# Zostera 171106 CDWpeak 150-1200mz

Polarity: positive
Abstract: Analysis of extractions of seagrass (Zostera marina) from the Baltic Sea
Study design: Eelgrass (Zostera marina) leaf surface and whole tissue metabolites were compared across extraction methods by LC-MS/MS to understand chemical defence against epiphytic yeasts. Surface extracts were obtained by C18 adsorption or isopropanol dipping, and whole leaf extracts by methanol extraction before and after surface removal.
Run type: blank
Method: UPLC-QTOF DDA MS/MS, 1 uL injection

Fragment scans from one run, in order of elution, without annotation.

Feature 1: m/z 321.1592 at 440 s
241.880 (100), 241.892 (37), 279.100 (63), 281.211 (27), 284.065 (56), 284.288 (33), 284.301 (29), 303.147 (29), 321.155 (38)

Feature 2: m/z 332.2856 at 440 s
187.008 (22), 209.962 (23), 212.817 (19), 213.247 (20), 221.101 (21), 240.276 (41), 249.870 (28), 250.868 (24), 251.102 (66), 265.926 (23), 273.236 (19), 288.229 (27), 291.182 (19), 291.196 (100), 291.256 (50), 292.252 (27), 293.100 (33), 295.131 (21), 295.220 (32), 313.184 (21), 313.326 (22), 329.323 (22)

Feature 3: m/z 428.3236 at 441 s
309.278 (100), 310.285 (16), 311.292 (9)

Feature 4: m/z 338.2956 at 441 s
163.150 (6), 177.162 (6), 205.193 (6), 254.241 (6), 296.290 (5), 296.301 (6), 301.076 (100), 303.304 (34), 304.313 (11), 321.316 (48), 322.309 (5)

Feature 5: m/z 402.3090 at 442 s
283.263 (100), 284.267 (18)

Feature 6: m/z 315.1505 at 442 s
187.109 (100), 187.139 (45), 207.097 (37), 217.876 (52), 219.138 (45), 234.038 (45), 245.911 (59), 255.210 (67), 257.078 (44), 273.093 (42), 273.222 (51), 275.221 (93), 277.187 (77), 278.148 (39), 278.267 (46), 290.047 (37), 297.285 (60), 298.240 (55), 298.269 (48), 298.314 (72), 301.233 (43)

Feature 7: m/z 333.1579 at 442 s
161.101 (47), 161.847 (21), 169.016 (22), 187.007 (48), 209.089 (27), 210.883 (38), 212.238 (23), 215.863 (23), 240.262 (57), 240.274 (90), 250.915 (35), 291.181 (33), 291.196 (100), 291.271 (24), 291.865 (29), 292.190 (21), 293.202 (36), 301.146 (24), 316.138 (31), 319.200 (23), 333.162 (39)

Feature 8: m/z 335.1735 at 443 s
151.146 (8), 156.141 (12), 163.147 (14), 169.031 (34), 187.009 (22), 191.180 (14), 197.199 (11), 207.213 (15), 219.207 (11), 226.218 (10), 247.233 (8), 247.244 (7), 268.265 (12), 293.109 (8), 294.209 (8), 303.305 (100), 321.213 (10), 321.310 (65), 321.325 (69), 322.316 (20), 328.908 (14), 335.171 (26)

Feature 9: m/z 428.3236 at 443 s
309.279 (100), 310.282 (15), 311.295 (9)

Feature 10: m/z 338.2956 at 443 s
156.140 (4), 163.148 (6), 169.025 (4), 170.156 (5), 177.168 (5), 205.198 (7), 247.245 (7), 268.267 (5), 299.194 (4), 301.076 (100), 301.234 (5), 303.302 (35), 303.317 (20), 304.311 (11), 321.204 (4), 321.318 (49), 322.318 (9), 324.297 (6), 324.326 (14)

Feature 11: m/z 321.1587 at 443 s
213.892 (35), 240.882 (30), 241.883 (69), 278.254 (29), 284.293 (100), 321.158 (27)

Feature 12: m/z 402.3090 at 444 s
283.264 (100), 284.268 (16)

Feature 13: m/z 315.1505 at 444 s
199.126 (22), 203.100 (25), 205.161 (26), 230.937 (17), 233.857 (30), 235.983 (16), 237.120 (21), 250.178 (17), 256.896 (24), 260.200 (16), 262.140 (18), 273.177 (19), 274.185 (37), 274.223 (18), 275.150 (20), 275.175 (22), 275.219 (100), 275.258 (16), 285.139 (32), 296.326 (16), 298.743 (17), 301.213 (24)

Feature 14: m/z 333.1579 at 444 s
155.012 (36), 169.029 (37), 180.116 (37), 187.010 (62), 187.017 (48), 240.271 (50), 249.125 (46), 253.071 (36), 253.835 (36), 260.180 (45), 274.165 (59), 288.198 (37), 291.110 (85), 291.192 (57), 291.202 (100), 291.254 (41), 292.193 (51), 293.081 (42), 293.176 (54), 293.208 (81), 294.223 (47), 295.189 (47)

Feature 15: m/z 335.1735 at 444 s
163.149 (8), 167.146 (7), 169.032 (14), 177.163 (7), 187.009 (9), 191.182 (7), 205.196 (11), 221.230 (9), 247.244 (14), 268.271 (7), 282.285 (10), 288.167 (8), 293.174 (8), 298.165 (9), 303.306 (100), 304.308 (7), 304.324 (7), 318.234 (7), 321.203 (8), 321.305 (26), 321.319 (90), 335.174 (30)

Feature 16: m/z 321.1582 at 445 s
228.031 (65), 241.877 (63), 241.889 (86), 279.092 (47), 280.874 (60), 283.190 (56), 284.302 (100)

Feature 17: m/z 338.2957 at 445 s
254.248 (4), 296.297 (5), 298.157 (7), 301.075 (100), 301.097 (6), 301.180 (4), 301.215 (4), 303.302 (33), 303.315 (16), 304.313 (7), 321.208 (7), 321.301 (8), 321.316 (48), 322.328 (7)

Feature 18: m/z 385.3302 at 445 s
324.326 (100), 325.331 (19)

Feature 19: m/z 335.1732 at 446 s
156.137 (6), 163.139 (6), 163.150 (15), 163.158 (5), 169.031 (23), 177.167 (7), 209.192 (7), 212.197 (15), 237.219 (7), 247.246 (6), 265.254 (10), 268.261 (8), 295.153 (26), 297.233 (6), 303.308 (100), 317.218 (5), 319.303 (6), 321.201 (6), 321.295 (5), 321.316 (91), 322.316 (8), 335.177 (7)

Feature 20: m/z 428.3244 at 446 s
305.110 (100), 306.114 (12), 307.113 (6), 309.280 (77), 310.283 (16), 311.294 (34), 311.305 (13)

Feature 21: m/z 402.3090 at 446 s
283.263 (100), 284.269 (21)

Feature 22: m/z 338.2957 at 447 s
163.151 (7), 167.140 (8), 170.153 (11), 198.181 (8), 207.216 (10), 219.211 (8), 223.213 (6), 224.221 (8), 240.234 (9), 247.246 (8), 282.275 (6), 282.286 (9), 283.262 (7), 296.296 (7), 298.278 (15), 299.201 (8), 301.078 (100), 303.306 (99), 304.308 (12), 304.322 (16), 321.318 (100), 322.320 (33)

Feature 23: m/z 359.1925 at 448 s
317.109 (79), 319.227 (100), 340.355 (73), 341.369 (77)

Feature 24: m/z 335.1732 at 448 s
153.053 (9), 163.142 (13), 169.033 (17), 170.154 (12), 177.165 (13), 195.174 (13), 207.210 (10), 209.187 (9), 219.215 (8), 223.210 (10), 226.219 (15), 293.204 (13), 294.216 (8), 295.154 (16), 295.196 (21), 303.298 (75), 303.311 (96), 304.310 (9), 321.203 (12), 321.313 (100), 321.328 (37), 322.318 (30)

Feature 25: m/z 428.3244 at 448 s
305.109 (100), 306.103 (5), 306.116 (9), 307.111 (5), 309.280 (85), 310.283 (21), 311.295 (58), 312.295 (6), 312.308 (5), 349.140 (7)

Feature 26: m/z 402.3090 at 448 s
283.263 (100), 284.256 (4), 284.267 (14)

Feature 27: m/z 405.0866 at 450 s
199.066 (23), 257.932 (47), 278.908 (24), 279.139 (19), 283.262 (17), 284.267 (45), 285.269 (66), 320.241 (17), 322.121 (31), 325.134 (100), 325.147 (49), 326.136 (24), 326.162 (22), 327.146 (52), 327.166 (45), 363.082 (23), 363.214 (17), 363.250 (18), 365.120 (19), 365.140 (69), 366.131 (39), 366.146 (75)

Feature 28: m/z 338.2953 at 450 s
153.130 (5), 156.136 (4), 163.143 (8), 169.028 (4), 177.166 (6), 184.172 (4), 265.257 (4), 296.297 (5), 301.075 (100), 303.304 (50), 304.304 (5), 304.318 (7), 321.318 (50), 322.316 (14)

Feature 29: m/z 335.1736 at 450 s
156.138 (7), 169.027 (13), 187.006 (8), 212.194 (9), 226.218 (12), 233.223 (9), 303.306 (100), 321.314 (65), 321.332 (14), 322.325 (14), 335.172 (11)

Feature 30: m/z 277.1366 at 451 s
161.131 (4), 168.873 (5), 173.134 (6), 181.134 (4), 187.144 (6), 193.925 (5), 195.908 (7), 197.917 (9), 201.048 (26), 204.097 (5), 209.157 (7), 235.170 (100), 236.169 (11), 238.981 (6), 239.011 (5), 243.216 (5)
